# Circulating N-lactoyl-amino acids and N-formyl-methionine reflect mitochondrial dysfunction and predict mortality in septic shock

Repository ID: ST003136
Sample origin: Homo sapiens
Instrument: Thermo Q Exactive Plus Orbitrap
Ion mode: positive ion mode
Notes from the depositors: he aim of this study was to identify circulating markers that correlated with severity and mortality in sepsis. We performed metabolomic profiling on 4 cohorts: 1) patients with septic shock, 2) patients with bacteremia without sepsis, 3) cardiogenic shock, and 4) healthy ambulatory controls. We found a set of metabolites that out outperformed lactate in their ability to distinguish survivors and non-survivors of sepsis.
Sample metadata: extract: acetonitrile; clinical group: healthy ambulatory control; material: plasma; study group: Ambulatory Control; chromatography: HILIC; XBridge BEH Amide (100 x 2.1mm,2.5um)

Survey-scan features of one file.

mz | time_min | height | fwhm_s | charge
166.078 | 4.08 | 8.9e5 | 8 | -
206.095 | 4.08 | 6.3e5 | 7 | -
431.169 | 4.08 | 4.6e5 | 7 | -
170.060 | 4.08 | 4.4e5 | 7 | -
117.057 | 4.08 | 3.7e5 | 7 | -
475.133 | 4.08 | 3.6e5 | 8 | 1
143.073 | 4.08 | 3.1e5 | 3 | -
189.068 | 4.08 | 2.6e5 | 5 | -
784.583 | 4.08 | 2.5e5 | 15 | 1
701.204 | 4.08 | 2.4e5 | 7 | -
221.092 | 4.08 | 2.3e5 | 7 | -
679.222 | 4.08 | 1.7e5 | 6 | -
142.065 | 4.08 | 1.1e5 | 8 | -
160.076 | 4.08 | 1.1e5 | 8 | -
408.179 | 4.08 | 8.5e4 | 12 | -
119.072 | 4.08 | 7.3e4 | 6 | -
427.159 | 4.08 | 7.1e4 | 11 | -
156.102 | 4.08 | 6.8e4 | 6 | -
333.022 | 4.08 | 6.5e4 | 6 | -
145.076 | 4.08 | 6.4e4 | 16 | -
462.197 | 4.08 | 5.6e4 | 7 | -
214.089 | 4.08 | 5.1e4 | 14 | -
89.038 | 4.08 | 4.2e4 | 6 | -
501.198 | 4.08 | 4.2e4 | 12 | -
80.049 | 4.10 | 4.7e5 | 23 | -
307.144 | 4.10 | 2.0e5 | 6 | -
74.024 | 4.10 | 1.2e5 | 8 | -
170.092 | 4.10 | 1.1e5 | 44 | -
92.037 | 4.10 | 9.4e4 | 19 | -
229.154 | 4.10 | 8.9e4 | 9 | -
151.087 | 4.10 | 7.0e4 | 8 | -
479.128 | 4.10 | 6.8e4 | 5 | -
176.128 | 4.10 | 6.7e4 | 13 | -
98.096 | 4.10 | 5.8e4 | 6 | -
522.355 | 4.10 | 4.5e4 | 24 | -
108.044 | 4.10 | 4.3e4 | 38 | -
112.087 | 4.10 | 4.2e4 | 19 | -
116.082 | 4.10 | 3.9e4 | 66 | -
78.046 | 4.10 | 3.2e4 | 5 | -
91.054 | 4.12 | 8.5e5 | 6 | 1
167.083 | 4.12 | 7.7e5 | 7 | -
190.086 | 4.12 | 6.1e5 | 7 | 1
758.569 | 4.12 | 5.3e5 | 17 | 1
77.038 | 4.12 | 3.3e5 | 7 | -
192.105 | 4.12 | 3.3e5 | 7 | -
782.569 | 4.12 | 3.1e5 | 17 | 1
595.348 | 4.12 | 3.1e5 | 7 | 1
144.102 | 4.12 | 3.0e5 | 8 | -
207.112 | 4.12 | 2.9e5 | 7 | -
436.122 | 4.12 | 2.6e5 | 7 | 1
158.117 | 4.12 | 2.2e5 | 7 | -
102.046 | 4.12 | 2.0e5 | 6 | -
148.076 | 4.12 | 1.8e5 | 8 | -
810.600 | 4.12 | 1.5e5 | 17 | 1
119.073 | 4.12 | 1.3e5 | 5 | -
385.219 | 4.12 | 1.3e5 | 6 | -
359.124 | 4.12 | 1.3e5 | 8 | -
183.076 | 4.12 | 1.1e5 | 8 | -
174.055 | 4.12 | 1.0e5 | 12 | -
135.003 | 4.12 | 9.1e4 | 9 | -
130.097 | 4.12 | 8.7e4 | 9 | -
110.071 | 4.12 | 8.5e4 | 45 | -
188.049 | 4.12 | 8.5e4 | 9 | -
528.316 | 4.12 | 8.4e4 | 3 | -
275.124 | 4.12 | 8.0e4 | 6 | -
217.107 | 4.12 | 6.2e4 | 19 | -
314.148 | 4.12 | 5.5e4 | 12 | -
206.067 | 4.12 | 5.1e4 | 13 | -
649.251 | 4.12 | 3.9e4 | 9 | -
327.008 | 4.12 | 3.7e4 | 21 | -
253.056 | 4.14 | 4.0e5 | 6 | -
281.113 | 4.14 | 3.9e5 | 5 | -
136.076 | 4.14 | 3.7e5 | 8 | 1
85.028 | 4.14 | 3.0e5 | 7 | -
175.079 | 4.14 | 2.8e5 | 6 | -
288.108 | 4.14 | 2.7e5 | 6 | -
247.048 | 4.14 | 2.6e5 | 6 | -
234.167 | 4.14 | 2.2e5 | 6 | -
786.599 | 4.14 | 2.2e5 | 17 | 1
163.086 | 4.14 | 1.4e5 | 9 | -
105.070 | 4.14 | 1.4e5 | 8 | -
236.171 | 4.14 | 1.4e5 | 5 | -
593.332 | 4.14 | 1.3e5 | 8 | 1
808.582 | 4.14 | 1.1e5 | 17 | -
99.067 | 4.14 | 1.1e5 | 30 | -
806.568 | 4.14 | 1.1e5 | 17 | 1
134.118 | 4.14 | 1.0e5 | 65 | -
477.213 | 4.14 | 1.0e5 | 8 | -
200.140 | 4.14 | 1.0e5 | 9 | -
175.119 | 4.14 | 8.8e4 | 15 | -
261.094 | 4.14 | 8.5e4 | 3 | -
191.085 | 4.14 | 8.2e4 | 6 | -
308.172 | 4.14 | 8.1e4 | 6 | -
185.056 | 4.14 | 7.3e4 | 6 | -
513.299 | 4.14 | 6.5e4 | 11 | -
236.030 | 4.14 | 6.4e4 | 6 | -
524.370 | 4.14 | 6.4e4 | 13 | -
115.075 | 4.14 | 5.5e4 | 5 | -
570.320 | 4.14 | 4.8e4 | 7 | -
138.066 | 4.14 | 4.5e4 | 70 | -
494.080 | 4.14 | 4.3e4 | 6 | -
74.071 | 4.14 | 3.5e4 | 7 | -
508.197 | 4.16 | 5.9e5 | 7 | 1
296.149 | 4.16 | 2.7e5 | 7 | -
397.111 | 4.16 | 2.1e5 | 5 | -
214.143 | 4.16 | 2.0e5 | 11 | -
303.095 | 4.16 | 1.8e5 | 5 | -
220.064 | 4.16 | 1.3e5 | 7 | -
226.024 | 4.16 | 1.2e5 | 7 | -
263.138 | 4.16 | 1.0e5 | 9 | -
138.013 | 4.16 | 8.9e4 | 12 | -
430.161 | 4.16 | 8.8e4 | 14 | -
646.415 | 4.16 | 8.5e4 | 4 | -
257.155 | 4.16 | 8.2e4 | 6 | -
291.031 | 4.16 | 8.2e4 | 9 | -
780.551 | 4.16 | 7.2e4 | 15 | -
154.085 | 4.16 | 6.8e4 | 8 | -
104.062 | 4.16 | 5.6e4 | 8 | -
125.090 | 4.16 | 4.4e4 | 16 | -
376.124 | 4.16 | 3.5e4 | 5 | -
173.092 | 4.18 | 6.4e5 | 8 | 1
633.301 | 4.18 | 6.1e5 | 7 | 1
154.050 | 4.18 | 2.4e5 | 5 | -
226.082 | 4.18 | 2.1e5 | 11 | -
203.053 | 4.18 | 1.6e5 | 8 | -
268.008 | 4.18 | 1.5e5 | 7 | -
263.110 | 4.18 | 1.3e5 | 7 | -
154.061 | 4.18 | 1.1e5 | 6 | -
361.165 | 4.18 | 6.8e4 | 11 | -
591.316 | 4.18 | 6.2e4 | 8 | -
137.046 | 4.18 | 3.8e4 | 10 | -
256.118 | 4.20 | 3.7e5 | 7 | 1
203.139 | 4.20 | 1.7e5 | 7 | -
256.096 | 4.20 | 6.8e4 | 7 | -
326.146 | 4.20 | 6.2e4 | 7 | -
162.058 | 4.20 | 5.9e4 | 5 | -
325.967 | 4.20 | 5.8e4 | 7 | -
270.005 | 4.20 | 5.3e4 | 6 | -
418.143 | 4.22 | 1.9e5 | 17 | 1
132.151 | 4.22 | 1.8e5 | 7 | -
130.050 | 4.22 | 1.7e5 | 9 | -
361.139 | 4.22 | 1.5e5 | 7 | -
182.092 | 4.22 | 8.8e4 | 5 | -
133.060 | 4.22 | 7.5e4 | 5 | -
223.020 | 4.22 | 7.2e4 | 7 | -
233.150 | 4.22 | 6.8e4 | 8 | -
402.235 | 4.22 | 5.5e4 | 14 | -
177.066 | 4.22 | 3.7e4 | 6 | -
363.126 | 4.24 | 6.1e4 | 6 | -
358.207 | 4.24 | 5.6e4 | 5 | -
236.021 | 4.24 | 5.3e4 | 7 | -
293.979 | 4.24 | 5.0e4 | 5 | -
192.039 | 4.24 | 4.8e4 | 8 | -
89.035 | 4.24 | 4.6e4 | 27 | -
161.092 | 4.24 | 4.2e4 | 5 | -
101.035 | 4.24 | 4.0e4 | 72 | -
123.084 | 4.24 | 3.6e4 | 27 | -
115.087 | 4.26 | 6.4e5 | 4 | 1
188.092 | 4.26 | 1.1e5 | 6 | -
329.142 | 4.26 | 1.1e5 | 6 | -
369.144 | 4.26 | 7.8e4 | 6 | -
291.983 | 4.26 | 7.6e4 | 6 | -
153.090 | 4.26 | 6.1e4 | 16 | -
170.081 | 4.26 | 4.6e4 | 10 | -
190.107 | 4.26 | 4.2e4 | 11 | -
834.598 | 4.26 | 3.8e4 | 10 | -
266.105 | 4.26 | 3.2e4 | 5 | -
73.028 | 4.26 | 3.0e4 | 6 | -
146.117 | 4.28 | 1.9e5 | 7 | -
366.186 | 4.28 | 6.5e4 | 5 | -
150.091 | 4.28 | 5.9e4 | 9 | -
314.180 | 4.28 | 5.4e4 | 5 | -
142.123 | 4.28 | 4.0e4 | 22 | -
242.051 | 4.28 | 3.4e4 | 6 | -
257.074 | 4.30 | 5.9e5 | 6 | 1
176.029 | 4.30 | 5.5e5 | 5 | -
137.068 | 4.30 | 4.4e5 | 11 | 1
245.095 | 4.30 | 2.5e5 | 4 | -
273.048 | 4.30 | 2.0e5 | 7 | -
132.066 | 4.30 | 2.0e5 | 9 | -
181.046 | 4.30 | 1.5e5 | 5 | -
90.055 | 4.30 | 1.0e5 | 9 | -
382.139 | 4.30 | 9.5e4 | 6 | -
404.145 | 4.30 | 7.1e4 | 5 | -
371.032 | 4.30 | 6.0e4 | 6 | -
217.068 | 4.30 | 5.9e4 | 11 | -
233.988 | 4.30 | 5.6e4 | 5 | -
103.050 | 4.30 | 5.2e4 | 23 | -
174.112 | 4.30 | 5.1e4 | 13 | -
602.258 | 4.30 | 4.7e4 | 9 | -
286.114 | 4.30 | 4.6e4 | 7 | -
93.065 | 4.30 | 4.3e4 | 9 | -
70.065 | 4.30 | 3.9e4 | 20 | -
224.064 | 4.30 | 3.5e4 | 5 | -
255.122 | 4.30 | 3.0e4 | 5 | -
187.058 | 4.32 | 2.3e5 | 6 | 1
283.033 | 4.32 | 2.0e5 | 9 | -
223.108 | 4.32 | 1.9e5 | 9 | -
192.102 | 4.32 | 8.7e4 | 7 | -
209.056 | 4.32 | 4.3e4 | 5 | -
303.112 | 4.32 | 4.3e4 | 6 | -
88.039 | 4.32 | 3.5e4 | 21 | -
263.139 | 4.34 | 3.2e5 | 7 | 1
289.040 | 4.34 | 2.9e5 | 7 | 1
245.077 | 4.34 | 1.4e5 | 6 | -
473.063 | 4.34 | 1.4e5 | 6 | -
147.047 | 4.34 | 7.1e4 | 7 | -
277.104 | 4.34 | 6.5e4 | 6 | -
253.128 | 4.34 | 6.4e4 | 5 | -
495.045 | 4.34 | 6.4e4 | 6 | -
255.091 | 4.34 | 5.4e4 | 14 | -
270.154 | 4.34 | 5.2e4 | 5 | -
164.074 | 4.34 | 4.6e4 | 5 | -
155.045 | 4.34 | 3.5e4 | 7 | -
160.043 | 4.34 | 3.5e4 | 6 | -
305.014 | 4.34 | 3.3e4 | 6 | -
406.954 | 4.34 | 3.2e4 | 5 | -
276.180 | 4.36 | 5.8e5 | 5 | 1
88.076 | 4.36 | 4.3e5 | 58 | -
142.086 | 4.36 | 2.1e5 | 9 | -
208.069 | 4.36 | 1.4e5 | 7 | -
186.087 | 4.36 | 1.3e5 | 6 | -
215.064 | 4.36 | 5.4e4 | 6 | -
168.077 | 4.36 | 5.2e4 | 10 | -
162.021 | 4.36 | 4.9e4 | 7 | -
177.033 | 4.36 | 4.1e4 | 7 | -
404.957 | 4.36 | 3.9e4 | 5 | -
136.048 | 4.36 | 3.4e4 | 17 | -
159.113 | 4.38 | 4.6e5 | 9 | 1
413.017 | 4.38 | 1.6e5 | 6 | -
228.994 | 4.38 | 1.5e5 | 9 | -
182.079 | 4.38 | 1.2e5 | 6 | -
344.911 | 4.38 | 7.2e4 | 9 | -
434.999 | 4.38 | 5.6e4 | 5 | -
286.107 | 4.38 | 5.3e4 | 6 | -
381.105 | 4.38 | 4.9e4 | 6 | -
346.908 | 4.38 | 4.5e4 | 7 | -
492.958 | 4.38 | 3.5e4 | 5 | -
360.885 | 4.38 | 3.4e4 | 9 | -
188.128 | 4.38 | 3.1e4 | 15 | -
253.100 | 4.38 | 3.1e4 | 5 | -
122.081 | 4.40 | 6.6e5 | 12 | -
246.108 | 4.40 | 2.2e5 | 6 | -
124.076 | 4.40 | 2.2e5 | 9 | -
327.068 | 4.40 | 1.3e5 | 6 | -
165.013 | 4.40 | 1.1e5 | 11 | -
209.102 | 4.40 | 7.5e4 | 6 | -
223.169 | 4.40 | 5.8e4 | 9 | -
277.089 | 4.40 | 5.3e4 | 7 | -
243.074 | 4.42 | 4.0e5 | 6 | -
160.097 | 4.42 | 3.2e5 | 6 | -
619.286 | 4.42 | 3.2e5 | 6 | 1
220.108 | 4.42 | 3.1e5 | 17 | -
82.945 | 4.42 | 1.8e5 | 34 | -
305.086 | 4.42 | 1.7e5 | 6 | -
152.071 | 4.42 | 1.1e5 | 9 | -
140.037 | 4.42 | 1.0e5 | 7 | -
237.087 | 4.42 | 9.5e4 | 9 | -
175.086 | 4.42 | 7.9e4 | 7 | -
274.165 | 4.42 | 7.3e4 | 6 | -
129.055 | 4.42 | 7.2e4 | 5 | -
243.134 | 4.42 | 6.8e4 | 12 | -
159.149 | 4.42 | 5.7e4 | 12 | -
259.048 | 4.42 | 5.5e4 | 5 | -
184.001 | 4.42 | 5.2e4 | 5 | -
382.070 | 4.42 | 4.9e4 | 10 | -
234.087 | 4.42 | 3.7e4 | 13 | -
259.069 | 4.42 | 3.7e4 | 5 | -
495.237 | 4.42 | 3.5e4 | 5 | -
418.047 | 4.42 | 3.1e4 | 5 | -
176.066 | 4.44 | 9.2e5 | 7 | -
199.063 | 4.44 | 3.8e5 | 6 | 1
102.091 | 4.44 | 3.8e5 | 15 | 1
171.113 | 4.44 | 3.3e5 | 7 | -
221.045 | 4.44 | 2.8e5 | 9 | -
72.081 | 4.44 | 2.7e5 | 10 | -
133.099 | 4.44 | 2.6e5 | 7 | -
102.055 | 4.44 | 1.9e5 | 5 | -
234.024 | 4.44 | 1.4e5 | 7 | -
96.922 | 4.44 | 9.7e4 | 35 | -
158.081 | 4.44 | 9.4e4 | 9 | -
82.065 | 4.44 | 8.2e4 | 6 | -
329.142 | 4.44 | 8.1e4 | 5 | -
173.128 | 4.44 | 7.9e4 | 6 | -
265.056 | 4.44 | 7.7e4 | 7 | -
291.982 | 4.44 | 7.0e4 | 6 | -
115.075 | 4.44 | 6.8e4 | 7 | -
275.123 | 4.44 | 5.5e4 | 7 | -
81.053 | 4.44 | 5.0e4 | 17 | -
205.155 | 4.44 | 4.8e4 | 7 | -
372.156 | 4.44 | 4.8e4 | 7 | -
807.570 | 4.44 | 4.4e4 | 12 | -
210.079 | 4.44 | 4.1e4 | 5 | -
97.065 | 4.44 | 4.0e4 | 11 | -
135.109 | 4.44 | 3.5e4 | 5 | -
197.128 | 4.44 | 3.2e4 | 5 | -
293.980 | 4.44 | 3.0e4 | 6 | -
266.105 | 4.44 | 3.0e4 | 7 | -
152.068 | 4.46 | 2.7e5 | 6 | -
174.050 | 4.46 | 1.6e5 | 6 | -
131.084 | 4.46 | 9.5e4 | 6 | -
122.063 | 4.46 | 7.1e4 | 9 | -
156.065 | 4.46 | 6.3e4 | 11 | -
303.145 | 4.46 | 5.8e4 | 6 | -
192.039 | 4.46 | 4.6e4 | 7 | -
237.019 | 4.46 | 3.1e4 | 6 | -
80.948 | 4.48 | 4.5e5 | 34 | -
172.097 | 4.48 | 3.3e5 | 7 | -
353.191 | 4.48 | 1.1e5 | 7 | -
189.123 | 4.48 | 8.3e4 | 10 | -
186.112 | 4.48 | 8.1e4 | 7 | -
255.134 | 4.48 | 7.3e4 | 5 | -
192.061 | 4.48 | 5.9e4 | 5 | -
120.066 | 4.48 | 5.7e4 | 5 | -
215.103 | 4.48 | 5.6e4 | 6 | -
342.156 | 4.48 | 4.6e4 | 5 | -
182.081 | 4.48 | 4.6e4 | 11 | -
195.121 | 4.48 | 3.6e4 | 24 | -
122.081 | 4.50 | 6.3e5 | 11 | -
175.058 | 4.50 | 6.0e5 | 6 | -
204.087 | 4.50 | 5.6e5 | 9 | 1
162.076 | 4.50 | 3.4e5 | 6 | -
162.112 | 4.50 | 3.2e5 | 6 | -
206.040 | 4.50 | 2.8e5 | 6 | -
633.301 | 4.50 | 2.1e5 | 6 | 1
186.076 | 4.50 | 2.1e5 | 10 | -
138.055 | 4.50 | 1.9e5 | 10 | -
192.123 | 4.50 | 1.7e5 | 7 | -
129.102 | 4.50 | 1.7e5 | 7 | -
277.116 | 4.50 | 1.2e5 | 7 | -
126.055 | 4.50 | 9.5e4 | 12 | -
192.102 | 4.50 | 6.1e4 | 9 | -
117.102 | 4.50 | 5.3e4 | 9 | -
237.123 | 4.50 | 5.1e4 | 7 | -
302.037 | 4.50 | 5.1e4 | 5 | -
179.029 | 4.50 | 4.9e4 | 5 | -
151.084 | 4.50 | 3.6e4 | 5 | -
98.919 | 4.50 | 3.4e4 | 22 | -
293.089 | 4.50 | 3.1e4 | 6 | -
146.081 | 4.52 | 5.8e5 | 6 | -
168.063 | 4.52 | 5.4e5 | 6 | -
260.053 | 4.52 | 5.0e5 | 7 | 1
184.058 | 4.52 | 3.7e5 | 6 | -
118.123 | 4.52 | 2.9e5 | 12 | -
104.992 | 4.52 | 2.2e5 | 29 | -
189.073 | 4.52 | 2.0e5 | 7 | -
121.040 | 4.52 | 1.3e5 | 6 | -
359.124 | 4.52 | 1.2e5 | 10 | -
230.139 | 4.52 | 9.6e4 | 7 | -
147.022 | 4.52 | 8.9e4 | 6 | -
284.020 | 4.52 | 6.8e4 | 10 | -
188.049 | 4.52 | 6.8e4 | 9 | -
73.076 | 4.52 | 6.1e4 | 10 | -
93.045 | 4.52 | 5.9e4 | 6 | -
279.031 | 4.52 | 5.7e4 | 6 | -
127.086 | 4.52 | 5.7e4 | 22 | -
327.983 | 4.52 | 4.6e4 | 7 | -
321.078 | 4.52 | 3.4e4 | 6 | -
101.017 | 4.52 | 3.1e4 | 5 | -
204.044 | 4.54 | 4.8e5 | 6 | -
114.055 | 4.54 | 4.0e5 | 7 | -
132.066 | 4.54 | 2.4e5 | 6 | -
301.038 | 4.54 | 2.3e5 | 4 | -
177.987 | 4.54 | 1.4e5 | 5 | -
219.972 | 4.54 | 1.3e5 | 7 | -
333.046 | 4.54 | 1.3e5 | 5 | -
154.047 | 4.54 | 1.2e5 | 6 | -
146.027 | 4.54 | 8.5e4 | 6 | -
147.117 | 4.54 | 7.7e4 | 7 | -
217.118 | 4.54 | 5.7e4 | 6 | -
88.022 | 4.54 | 4.0e4 | 5 | -
277.931 | 4.54 | 4.0e4 | 5 | -
239.100 | 4.54 | 3.6e4 | 5 | -
501.198 | 4.54 | 3.1e4 | 5 | -
200.128 | 4.56 | 7.7e5 | 6 | 1
102.055 | 4.56 | 6.4e5 | 9 | -
148.043 | 4.56 | 4.2e5 | 6 | -
222.097 | 4.56 | 3.7e5 | 11 | 1
262.038 | 4.56 | 3.6e5 | 10 | 1
85.028 | 4.56 | 3.0e5 | 7 | -
102.037 | 4.56 | 2.8e5 | 7 | -
148.114 | 4.56 | 2.7e5 | 11 | -
87.026 | 4.56 | 2.5e5 | 7 | -
151.058 | 4.56 | 2.3e5 | 6 | -
261.217 | 4.56 | 1.9e5 | 5 | -
157.061 | 4.56 | 1.7e5 | 5 | -
144.065 | 4.56 | 1.7e5 | 11 | -
243.183 | 4.56 | 1.4e5 | 5 | -
166.975 | 4.56 | 1.3e5 | 5 | -
243.139 | 4.56 | 9.5e4 | 5 | -
151.055 | 4.56 | 9.2e4 | 6 | -
159.065 | 4.56 | 8.4e4 | 6 | -
220.151 | 4.56 | 7.9e4 | 5 | -
134.031 | 4.56 | 7.6e4 | 5 | -
240.121 | 4.56 | 6.7e4 | 7 | -
365.055 | 4.56 | 6.7e4 | 5 | -
247.079 | 4.56 | 6.1e4 | 5 | -
167.048 | 4.56 | 4.7e4 | 6 | -
172.040 | 4.56 | 4.2e4 | 5 | -
166.053 | 4.56 | 3.9e4 | 5 | -
